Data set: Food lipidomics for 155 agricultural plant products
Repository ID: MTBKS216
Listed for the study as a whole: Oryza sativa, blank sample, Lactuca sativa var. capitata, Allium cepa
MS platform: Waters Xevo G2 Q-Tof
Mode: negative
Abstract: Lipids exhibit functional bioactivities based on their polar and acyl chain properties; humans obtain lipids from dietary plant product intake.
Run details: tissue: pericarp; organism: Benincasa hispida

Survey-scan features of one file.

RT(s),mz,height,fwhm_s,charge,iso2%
480,972.792,2.8e2,3,-,-
480,756.453,4.0e2,7,-,-
480,697.506,3.5e2,2,-,-
481,144.881,4.8e2,1,-,-
481,221.841,4.0e2,2,-,-
481,123.058,3.3e2,1,-,-
481,322.713,3.1e2,3,-,-
481,255.819,1.8e2,2,-,-
481,672.468,5.3e2,6,-,-
481,871.635,2.1e2,2,-,-
481,187.944,5.0e2,2,-,-
481,1003.814,2.8e2,3,-,-
481,1003.804,2.2e2,2,-,-
482,146.967,3.8e2,4,-,-
482,322.717,3.7e2,5,-,-
482,110.040,2.4e2,2,-,-
483,219.840,3.0e2,2,-,-
483,255.823,1.8e2,2,-,-
483,1265.973,4.8e2,5,-,-
483,1003.829,2.0e2,4,-,-
483,179.858,1.8e2,2,-,-
484,130.044,2.6e2,2,-,-
484,670.460,3.2e2,2,-,-
484,159.979,2.4e2,1,-,-
485,134.038,2.0e2,3,-,-
485,1266.968,2.9e2,2,-,-
485,221.836,2.6e2,2,-,-
485,144.920,1.8e2,2,-,-
485,299.202,4.5e2,4,-,-
485,148.053,2.6e2,3,-,-
486,1291.984,5.3e2,2,-,-
486,148.049,3.2e2,2,-,-
486,300.209,2.0e2,2,-,-
486,694.447,3.7e2,3,-,-
486,243.906,1.8e2,2,-,-
486,221.842,2.0e2,2,-,-
487,320.722,3.0e2,3,-,-
488,1293.008,2.4e2,4,-,-
488,670.446,3.2e2,2,-,-
488,123.061,2.1e2,2,-,-
